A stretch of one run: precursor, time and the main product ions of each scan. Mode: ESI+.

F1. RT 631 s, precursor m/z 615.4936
95.095 <8> 207.107 <8> 257.245 <6> 267.031 <6> 313.273 <6> 359.243 <5> 615.497 <100>

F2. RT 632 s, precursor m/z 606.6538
267.267 <4> 284.335 <3> 292.302 <2> 296.333 <6> 298.313 <2> 314.278 <2> 323.329 <3> 340.397 <3> 370.371 <3> 372.387 <2> 588.650 <2> 590.664 <4> 604.626 <2> 606.653 <100>

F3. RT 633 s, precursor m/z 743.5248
173.108 <6> 184.079 <10> 333.204 <54> 334.202 <16> 377.328 <4> 433.306 <100> 434.307 <34> 435.332 <6> 474.347 <5> 492.315 <11> 505.325 <5> 600.501 <5> 657.463 <10> 743.516 <27>

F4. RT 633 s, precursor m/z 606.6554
267.268 <4> 283.258 <3> 284.292 <3> 284.329 <4> 296.328 <4> 323.329 <5> 324.324 <3> 340.395 <3> 352.396 <5> 354.373 <4> 355.370 <2> 590.670 <3> 604.640 <4> 606.655 <100>

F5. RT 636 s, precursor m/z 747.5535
184.073 <4> 207.102 <14> 316.162 <5> 334.216 <4> 433.303 <100> 434.307 <36> 435.315 <7> 492.319 <6> 505.324 <6> 599.408 <4> 617.418 <67> 618.422 <29> 619.423 <6> 747.554 <13>

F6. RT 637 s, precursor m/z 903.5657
460.221 <20> 492.245 <19> 493.256 <11> 505.232 <12> 519.238 <40> 520.243 <100> 521.246 <32> 548.277 <14> 593.278 <19> 606.283 <81> 607.285 <32> 885.556 <15> 886.558 <26> 903.568 <69>

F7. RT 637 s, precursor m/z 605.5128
201.162 <2> 267.271 <6> 284.295 <6> 296.331 <7> 298.307 <2> 323.328 <8> 324.333 <2> 325.358 <2> 326.379 <2> 328.362 <3> 340.348 <2> 352.389 <9> 356.386 <2> 605.509 <100>

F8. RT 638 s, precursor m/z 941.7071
335.219 <20> 461.359 <27> 541.393 <18> 629.474 <34> 701.503 <39> 713.496 <23> 765.530 <78> 766.530 <54> 823.615 <21> 835.602 <47> 853.622 <100> 854.626 <59> 855.622 <20> 941.719 <27>

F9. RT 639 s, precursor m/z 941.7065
247.132 <20> 317.212 <28> 335.217 <29> 685.491 <21> 701.494 <36> 740.584 <22> 765.529 <54> 835.608 <39> 836.615 <21> 853.616 <100> 854.620 <41> 855.617 <19> 923.689 <24> 941.703 <30>

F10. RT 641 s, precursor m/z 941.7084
335.216 <46> 377.262 <54> 447.341 <42> 449.283 <38> 629.477 <48> 683.484 <39> 701.497 <66> 724.525 <79> 740.599 <40> 741.523 <87> 835.616 <43> 853.614 <100> 854.620 <59> 941.703 <46>

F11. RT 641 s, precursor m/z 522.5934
193.195 <3> 239.228 <5> 268.299 <5> 270.312 <8> 282.312 <4> 284.324 <4> 296.330 <9> 323.333 <6> 352.367 <3> 371.363 <4> 506.576 <4> 520.540 <4> 520.583 <6> 522.594 <100>

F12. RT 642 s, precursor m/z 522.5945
267.264 <2> 268.302 <10> 270.319 <5> 272.294 <3> 284.320 <2> 296.328 <9> 300.328 <2> 328.377 <3> 354.373 <3> 370.400 <4> 372.376 <2> 506.555 <3> 520.576 <8> 522.593 <100>

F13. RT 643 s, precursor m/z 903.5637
460.210 <8> 473.213 <6> 487.243 <5> 515.243 <20> 516.252 <8> 520.258 <8> 543.239 <6> 575.267 <67> 576.273 <27> 660.265 <8> 661.302 <100> 662.308 <50> 663.298 <10> 903.567 <29>

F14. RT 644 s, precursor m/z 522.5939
239.238 <3> 256.260 <2> 268.270 <4> 268.299 <9> 269.303 <6> 270.310 <9> 282.319 <3> 284.334 <4> 296.328 <6> 323.339 <4> 370.370 <3> 506.572 <3> 520.581 <9> 522.594 <100>

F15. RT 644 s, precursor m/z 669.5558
98.068 <13> 115.090 <29> 116.097 <6> 137.135 <5> 195.086 <7> 237.222 <5> 351.299 <10> 352.294 <9> 369.311 <6> 373.279 <43> 374.278 <14> 375.269 <6> 667.558 <8> 669.555 <100>

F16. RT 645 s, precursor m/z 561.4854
100.079 <1> 195.107 <1> 219.135 <1> 219.181 <1> 256.304 <4> 282.280 <1> 284.294 <6> 284.331 <7> 312.363 <3> 340.387 <2> 348.360 <1> 558.484 <1> 559.506 <5> 561.484 <100>

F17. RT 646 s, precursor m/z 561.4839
101.083 <1> 219.176 <2> 256.298 <1> 257.290 <1> 282.315 <1> 284.296 <7> 284.331 <7> 312.361 <3> 321.315 <1> 340.390 <4> 504.404 <1> 559.405 <1> 559.518 <8> 561.484 <100>

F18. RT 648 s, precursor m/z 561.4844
154.097 <1> 219.178 <2> 256.302 <3> 282.311 <2> 284.332 <5> 285.337 <1> 309.290 <1> 312.364 <4> 340.385 <1> 354.290 <1> 558.523 <1> 559.124 <1> 559.513 <8> 561.486 <100>

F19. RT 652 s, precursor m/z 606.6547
267.270 <7> 284.296 <5> 284.324 <4> 295.300 <2> 296.326 <5> 297.334 <2> 323.329 <4> 324.336 <2> 328.364 <4> 340.389 <2> 356.390 <3> 604.646 <4> 604.671 <4> 606.653 <100>

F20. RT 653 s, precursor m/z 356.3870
282.313 <11> 300.326 <100> 301.330 <15> 310.345 <9> 354.408 <93>

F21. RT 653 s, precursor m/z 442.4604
282.307 <14> 300.324 <26> 336.360 <10> 338.377 <73> 339.376 <13> 340.392 <100> 341.399 <26> 352.404 <9> 354.379 <10> 356.388 <66> 357.394 <11> 424.459 <11> 425.463 <8> 440.514 <9>

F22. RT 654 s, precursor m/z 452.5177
200.243 <4> 216.239 <4> 256.289 <3> 282.316 <6> 284.330 <14> 285.330 <4> 292.306 <3> 300.326 <8> 328.372 <4> 338.371 <3> 366.419 <3> 394.402 <3> 450.497 <3> 452.517 <100>

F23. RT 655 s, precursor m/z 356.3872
282.315 <10> 300.325 <100> 301.328 <19> 354.408 <36>

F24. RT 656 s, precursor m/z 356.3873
282.314 <10> 300.326 <100> 301.330 <21> 354.408 <34>

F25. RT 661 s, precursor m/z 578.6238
239.239 <6> 267.268 <8> 268.302 <6> 295.293 <5> 296.327 <8> 300.326 <36> 324.363 <10> 326.381 <6> 327.370 <5> 338.383 <10> 339.379 <5> 562.620 <6> 576.640 <12> 578.626 <100>

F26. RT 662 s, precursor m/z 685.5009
115.089 <16> 116.076 <10> 137.073 <9> 223.193 <8> 279.266 <8> 369.310 <9> 379.283 <7> 386.290 <8> 432.394 <7> 614.483 <8> 617.509 <100> 618.518 <34> 619.518 <20> 683.528 <25>

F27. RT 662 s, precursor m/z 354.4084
123.035 <1> 165.053 <1> 189.129 <1> 268.298 <1> 272.290 <1> 282.319 <3> 300.209 <1> 300.325 <24> 301.327 <2> 310.335 <1> 352.433 <1> 354.407 <100>

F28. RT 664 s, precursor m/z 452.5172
113.074 <3> 144.172 <4> 200.240 <4> 237.870 <2> 257.111 <2> 282.315 <3> 284.330 <12> 300.324 <12> 301.325 <2> 326.403 <2> 337.182 <2> 408.418 <3> 450.492 <3> 452.513 <100>

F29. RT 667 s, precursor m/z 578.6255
240.236 <8> 267.265 <6> 268.299 <15> 282.311 <5> 295.299 <8> 296.323 <6> 300.327 <31> 324.368 <7> 325.367 <6> 326.389 <8> 340.398 <8> 352.391 <7> 576.638 <13> 578.627 <100>

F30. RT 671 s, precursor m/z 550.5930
95.092 <4> 242.278 <4> 267.264 <23> 284.324 <7> 285.338 <5> 296.328 <21> 297.332 <3> 299.313 <3> 300.321 <5> 338.369 <4> 356.387 <31> 534.603 <6> 548.612 <6> 550.592 <100>

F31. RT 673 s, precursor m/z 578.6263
239.248 <5> 267.264 <7> 268.300 <5> 270.327 <6> 282.312 <6> 296.326 <5> 300.324 <40> 324.362 <9> 325.371 <7> 326.374 <9> 338.379 <7> 340.385 <7> 576.631 <10> 578.625 <100>

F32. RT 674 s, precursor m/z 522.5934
166.169 <2> 239.232 <5> 240.242 <3> 268.299 <8> 282.313 <3> 284.325 <8> 296.327 <10> 324.325 <3> 328.358 <6> 370.397 <3> 460.327 <3> 506.566 <7> 520.588 <9> 522.592 <100>

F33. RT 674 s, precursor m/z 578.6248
200.209 <6> 268.293 <5> 295.298 <10> 296.332 <9> 298.300 <7> 300.324 <46> 324.338 <6> 326.368 <5> 338.373 <11> 340.396 <7> 352.387 <7> 562.597 <6> 576.642 <16> 578.621 <100>

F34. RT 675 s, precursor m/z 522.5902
239.237 <5> 256.289 <4> 267.268 <5> 268.300 <6> 270.316 <3> 271.319 <6> 282.323 <3> 296.337 <8> 328.359 <9> 352.357 <3> 354.366 <4> 506.570 <3> 520.570 <6> 522.593 <100>

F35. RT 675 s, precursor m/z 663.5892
157.098 <5> 179.062 <4> 219.213 <4> 300.325 <25> 312.331 <4> 324.330 <4> 351.304 <12> 368.376 <4> 408.411 <4> 425.214 <4> 449.230 <4> 495.280 <6> 661.704 <4> 663.590 <100>

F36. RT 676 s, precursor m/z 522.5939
107.092 <3> 268.296 <10> 269.303 <2> 270.315 <6> 282.318 <3> 283.324 <2> 286.320 <3> 296.330 <5> 297.337 <3> 324.333 <2> 328.354 <3> 354.377 <2> 520.585 <6> 522.594 <100>

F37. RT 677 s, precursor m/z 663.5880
115.089 <6> 137.074 <4> 141.128 <4> 263.126 <6> 300.329 <13> 312.287 <4> 326.374 <4> 351.295 <7> 352.276 <5> 369.281 <6> 495.265 <4> 496.284 <7> 661.707 <6> 663.589 <100>

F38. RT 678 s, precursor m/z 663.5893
115.089 <7> 185.134 <3> 231.133 <3> 300.325 <17> 301.325 <4> 351.303 <4> 352.392 <3> 369.305 <5> 439.169 <3> 495.397 <2> 505.346 <3> 551.347 <2> 661.451 <3> 663.591 <100>

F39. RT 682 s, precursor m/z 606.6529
267.267 <9> 282.307 <2> 284.332 <3> 296.330 <10> 323.332 <7> 328.355 <3> 352.392 <7> 353.394 <4> 356.381 <3> 590.668 <4> 591.671 <2> 604.624 <3> 604.670 <6> 606.653 <100>

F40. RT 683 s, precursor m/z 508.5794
256.298 <3> 257.300 <1> 284.328 <2> 338.379 <1> 356.388 <10> 357.392 <2> 506.562 <1> 508.580 <100>

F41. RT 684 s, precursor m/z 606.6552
267.268 <7> 282.316 <3> 284.330 <3> 296.331 <4> 323.327 <4> 328.359 <3> 340.396 <3> 352.390 <3> 354.364 <3> 356.385 <3> 590.660 <4> 604.635 <5> 604.680 <6> 606.654 <100>

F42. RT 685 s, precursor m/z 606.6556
267.267 <6> 268.270 <2> 282.273 <3> 284.331 <4> 296.324 <4> 299.307 <3> 323.327 <7> 324.341 <3> 328.357 <3> 340.397 <3> 352.394 <6> 590.639 <3> 604.679 <4> 606.657 <100>

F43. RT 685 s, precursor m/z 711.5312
377.324 <5> 431.292 <100> 432.294 <24> 433.301 <7> 711.530 <29>

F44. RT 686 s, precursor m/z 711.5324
431.290 <100> 432.294 <27> 433.297 <5> 693.517 <5> 711.529 <37>

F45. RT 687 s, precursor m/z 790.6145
184.078 <28> 185.081 <5> 420.267 <18> 421.278 <5> 722.629 <100> 723.632 <55> 724.638 <15>

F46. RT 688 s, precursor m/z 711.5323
413.268 <5> 431.288 <100> 432.293 <38> 433.302 <4> 551.316 <4> 607.382 <6> 665.463 <6> 711.531 <31>

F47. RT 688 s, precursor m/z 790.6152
184.076 <30> 185.080 <6> 420.272 <22> 722.626 <100> 723.631 <50> 724.628 <11>

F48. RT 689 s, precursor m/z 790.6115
184.075 <37> 185.078 <8> 420.267 <24> 421.273 <7> 722.628 <100> 723.630 <46> 724.642 <7>

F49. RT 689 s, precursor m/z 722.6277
149.093 <3> 340.282 <15> 347.302 <4> 356.361 <4> 387.205 <3> 607.386 <3> 685.436 <9> 686.440 <4> 703.538 <4> 719.570 <4> 720.558 <4> 722.622 <100>

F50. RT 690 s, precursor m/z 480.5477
200.202 <3> 228.231 <4> 256.261 <2> 256.314 <2> 270.312 <2> 282.321 <2> 296.334 <2> 310.342 <5> 328.357 <35> 329.356 <5> 352.349 <2> 356.390 <5> 478.534 <2> 480.548 <100>

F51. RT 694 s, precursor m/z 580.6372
268.289 <9> 271.321 <6> 284.329 <11> 296.334 <14> 297.340 <6> 300.323 <41> 301.326 <11> 310.348 <8> 323.331 <8> 324.313 <6> 324.363 <12> 326.369 <6> 578.629 <94> 580.637 <100>

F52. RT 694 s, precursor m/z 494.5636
140.144 <4> 173.168 <4> 242.284 <5> 272.313 <4> 280.866 <5> 282.314 <11> 296.298 <4> 300.323 <69> 301.323 <18> 338.376 <7> 340.379 <5> 478.528 <5> 492.548 <7> 494.563 <100>

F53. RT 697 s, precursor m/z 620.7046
300.329 <13> 301.345 <5> 338.396 <4> 393.968 <5> 413.979 <6> 455.972 <4> 475.988 <11> 478.001 <7> 540.013 <18> 541.000 <4> 558.011 <7> 618.548 <4> 618.682 <7> 620.705 <100>

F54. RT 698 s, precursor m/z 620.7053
282.280 <5> 284.293 <4> 298.322 <3> 300.325 <14> 331.962 <4> 393.974 <5> 415.968 <4> 475.992 <12> 477.989 <18> 540.007 <15> 558.014 <7> 604.647 <7> 618.700 <4> 620.710 <100>

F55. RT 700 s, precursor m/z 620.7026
188.006 <5> 300.325 <30> 301.333 <6> 340.389 <5> 384.306 <5> 393.964 <12> 455.978 <7> 475.993 <6> 477.985 <8> 540.011 <34> 558.017 <8> 604.669 <7> 618.690 <11> 620.704 <100>

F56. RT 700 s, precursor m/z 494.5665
186.226 <3> 242.281 <7> 270.312 <3> 282.317 <5> 284.323 <4> 287.829 <3> 300.325 <20> 301.322 <6> 338.378 <9> 361.216 <3> 402.186 <3> 408.453 <3> 492.555 <4> 494.562 <100>

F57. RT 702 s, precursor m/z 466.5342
199.029 <6> 202.172 <6> 243.299 <6> 268.275 <6> 272.301 <6> 286.306 <8> 300.314 <9> 340.394 <10> 354.354 <6> 356.372 <11> 406.421 <7> 466.531 <100>

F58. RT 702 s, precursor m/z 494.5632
133.000 <3> 196.164 <3> 270.334 <3> 284.332 <6> 296.328 <4> 300.323 <21> 301.336 <3> 326.384 <4> 338.374 <13> 352.357 <4> 450.983 <4> 477.531 <5> 492.550 <6> 494.563 <100>

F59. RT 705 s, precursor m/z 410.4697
100.115 <6> 101.086 <6> 117.966 <6> 223.091 <7> 242.279 <7> 283.321 <12> 284.319 <7> 352.190 <10> 352.392 <6> 356.386 <10> 364.263 <8> 394.437 <11> 408.295 <7> 410.470 <100>

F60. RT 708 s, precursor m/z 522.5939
239.243 <3> 267.268 <2> 268.301 <8> 270.320 <4> 282.317 <3> 296.335 <4> 297.326 <2> 300.315 <2> 328.357 <6> 335.215 <3> 357.378 <3> 520.553 <3> 520.574 <3> 522.595 <100>

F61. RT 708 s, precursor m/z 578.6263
239.243 <6> 267.268 <8> 270.316 <14> 297.334 <5> 300.324 <48> 301.329 <9> 324.357 <5> 326.349 <6> 326.376 <7> 352.367 <7> 562.630 <6> 575.626 <6> 576.619 <8> 578.626 <100>

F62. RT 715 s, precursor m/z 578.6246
267.273 <7> 268.302 <7> 270.318 <10> 282.314 <4> 283.323 <4> 296.327 <5> 300.327 <23> 324.355 <16> 326.377 <11> 328.350 <5> 562.629 <4> 576.639 <9> 576.680 <5> 578.623 <100>

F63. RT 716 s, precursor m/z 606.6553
95.091 <2> 267.268 <6> 284.334 <4> 296.332 <11> 298.308 <2> 300.317 <2> 323.330 <7> 325.338 <2> 328.361 <3> 340.394 <4> 352.391 <7> 590.656 <4> 604.681 <3> 606.654 <100>

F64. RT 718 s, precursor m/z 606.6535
267.267 <6> 270.312 <3> 284.326 <3> 296.332 <6> 323.328 <8> 324.344 <2> 328.357 <7> 340.393 <4> 352.391 <6> 356.388 <2> 590.659 <4> 591.660 <2> 604.643 <5> 606.654 <100>

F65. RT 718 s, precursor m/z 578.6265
121.077 <4> 239.238 <5> 267.272 <5> 270.310 <7> 271.314 <5> 295.303 <8> 296.333 <6> 300.325 <31> 301.328 <8> 352.394 <10> 562.590 <5> 562.637 <8> 576.642 <20> 578.623 <100>

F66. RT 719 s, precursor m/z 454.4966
282.316 <7> 300.325 <100> 301.327 <17> 452.518 <12>

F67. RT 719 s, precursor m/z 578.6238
267.268 <5> 268.297 <5> 270.317 <5> 271.321 <5> 282.321 <5> 296.329 <10> 300.324 <23> 301.331 <6> 323.322 <5> 324.360 <8> 326.373 <9> 352.394 <4> 576.636 <10> 578.621 <100>

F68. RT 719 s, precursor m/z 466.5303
159.123 <6> 211.200 <8> 214.257 <12> 256.295 <10> 284.295 <6> 300.287 <8> 300.323 <8> 311.356 <6> 338.381 <7> 349.302 <8> 356.385 <8> 450.484 <6> 464.516 <9> 466.530 <100>

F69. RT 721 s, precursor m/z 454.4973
282.314 <8> 300.325 <100> 301.327 <26> 452.518 <18>

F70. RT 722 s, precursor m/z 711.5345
115.093 <11> 159.120 <10> 197.130 <15> 239.182 <10> 251.178 <18> 303.227 <18> 306.156 <17> 377.318 <59> 378.326 <15> 431.292 <71> 432.294 <27> 433.305 <56> 434.317 <23> 711.533 <100>

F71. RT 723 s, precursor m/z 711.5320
157.104 <8> 159.121 <6> 251.179 <7> 252.186 <9> 303.230 <9> 377.321 <39> 378.329 <11> 431.291 <55> 432.299 <19> 433.304 <31> 434.308 <9> 679.539 <10> 680.550 <7> 711.532 <100>

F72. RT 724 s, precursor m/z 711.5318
143.086 <10> 157.108 <11> 211.146 <15> 251.181 <15> 303.232 <19> 307.240 <10> 377.319 <55> 378.320 <22> 431.292 <93> 432.296 <32> 433.307 <59> 434.305 <24> 679.542 <12> 711.532 <100>

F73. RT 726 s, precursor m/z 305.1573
119.035 <3> 229.907 <3> 303.134 <4> 305.157 <100>

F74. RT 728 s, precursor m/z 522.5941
239.240 <4> 267.270 <5> 268.299 <8> 269.303 <3> 270.314 <9> 271.321 <4> 282.316 <3> 284.329 <5> 296.331 <10> 300.326 <3> 339.375 <2> 506.556 <2> 520.576 <6> 522.593 <100>

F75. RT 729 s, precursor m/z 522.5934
239.238 <4> 256.298 <4> 267.270 <3> 268.270 <4> 268.295 <8> 270.319 <5> 282.318 <4> 284.336 <5> 296.327 <9> 300.322 <5> 328.363 <3> 506.570 <3> 520.556 <4> 522.594 <100>

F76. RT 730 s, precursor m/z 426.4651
172.207 <7> 272.295 <6> 338.381 <13> 339.376 <9> 356.389 <27> 424.486 <100>

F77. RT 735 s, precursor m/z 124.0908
97.084 <4> 106.071 <7> 107.065 <3> 110.085 <3> 122.104 <4> 124.089 <100>

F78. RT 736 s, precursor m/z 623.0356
269.935 <10> 289.940 <11> 331.957 <9> 351.961 <12> 393.964 <17> 413.972 <14> 415.973 <10> 455.987 <12> 475.995 <18> 477.987 <45> 540.007 <92> 541.018 <9> 558.018 <31> 623.033 <100>

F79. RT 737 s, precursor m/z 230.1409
107.063 <7> 116.976 <2> 124.090 <37> 148.090 <47> 149.086 <25> 162.107 <3> 172.090 <12> 187.107 <3> 189.114 <17> 190.114 <9> 196.092 <2> 211.098 <2> 213.118 <3> 230.140 <100>

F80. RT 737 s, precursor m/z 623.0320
216.921 <8> 331.948 <17> 351.959 <10> 393.971 <21> 413.976 <12> 415.971 <10> 455.988 <21> 475.991 <24> 477.989 <32> 540.005 <91> 541.009 <11> 558.015 <39> 559.026 <8> 623.031 <100>

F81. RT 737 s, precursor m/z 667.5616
115.091 <100> 116.076 <10> 116.094 <11> 141.070 <11> 159.076 <13> 218.918 <11> 306.279 <12> 333.289 <16> 351.303 <63> 352.282 <55> 353.281 <16> 369.312 <34> 622.023 <33> 667.565 <45>

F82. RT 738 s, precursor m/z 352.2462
100.117 <36> 114.132 <100> 115.134 <5> 120.086 <15> 156.106 <4> 175.121 <13> 185.108 <10> 230.140 <23> 233.163 <16> 234.166 <5> 261.157 <7>

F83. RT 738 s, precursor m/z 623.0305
289.941 <10> 331.954 <17> 351.958 <8> 393.968 <19> 413.975 <13> 415.968 <8> 455.984 <23> 457.980 <8> 475.990 <26> 477.987 <39> 540.006 <100> 541.005 <14> 558.018 <26> 623.033 <84>

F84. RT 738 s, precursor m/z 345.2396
100.119 <9> 114.094 <5> 114.133 <100> 120.081 <5> 175.116 <11> 177.124 <4> 184.892 <6> 185.104 <14> 193.075 <4> 210.049 <5> 233.168 <25> 261.158 <5> 271.177 <7> 277.036 <5>

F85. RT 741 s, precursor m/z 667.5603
115.092 <100> 116.073 <10> 133.100 <10> 159.086 <9> 237.218 <11> 333.293 <19> 351.300 <58> 352.285 <44> 369.310 <46> 370.302 <12> 621.984 <10> 622.026 <54> 623.042 <12> 667.555 <12>

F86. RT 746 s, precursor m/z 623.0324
331.954 <13> 351.957 <8> 353.958 <7> 393.971 <23> 413.976 <13> 415.971 <15> 455.987 <20> 457.985 <9> 475.993 <19> 477.989 <41> 540.006 <100> 541.007 <13> 558.017 <28> 623.032 <98>

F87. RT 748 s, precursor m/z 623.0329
289.943 <7> 331.953 <9> 351.959 <9> 393.970 <26> 413.976 <12> 415.972 <14> 455.987 <20> 457.981 <8> 475.992 <25> 477.988 <37> 540.005 <96> 541.009 <10> 558.017 <33> 623.032 <100>

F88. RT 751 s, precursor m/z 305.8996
172.865 <35> 180.873 <11> 190.870 <8> 198.902 <9> 202.874 <16> 224.899 <15> 225.909 <9> 226.896 <100> 227.897 <12> 228.895 <11> 246.864 <8> 253.903 <29> 254.888 <13> 282.887 <13>

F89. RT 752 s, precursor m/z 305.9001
135.969 <8> 172.864 <20> 190.880 <8> 198.900 <10> 206.888 <7> 215.902 <15> 224.165 <9> 224.898 <21> 226.895 <100> 227.905 <11> 241.886 <10> 244.917 <8> 253.886 <8> 254.891 <12>

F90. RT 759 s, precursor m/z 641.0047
236.152 <11> 250.941 <18> 262.920 <12> 266.868 <11> 284.882 <13> 284.905 <11> 330.003 <11> 494.859 <14> 540.010 <23> 569.189 <11> 602.023 <100> 603.025 <17> 622.024 <59> 640.995 <24>

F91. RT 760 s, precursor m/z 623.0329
289.943 <6> 331.953 <10> 351.959 <8> 393.970 <22> 413.976 <16> 415.972 <12> 455.987 <17> 457.981 <6> 475.994 <21> 477.989 <38> 540.006 <100> 541.010 <11> 558.017 <33> 623.032 <88>

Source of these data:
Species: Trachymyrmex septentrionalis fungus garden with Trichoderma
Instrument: impact
Sample: treatment: Trichoderma sp. JKS1884; material: fungus garden; extract: dichloromethane-methanol 2:1
Title: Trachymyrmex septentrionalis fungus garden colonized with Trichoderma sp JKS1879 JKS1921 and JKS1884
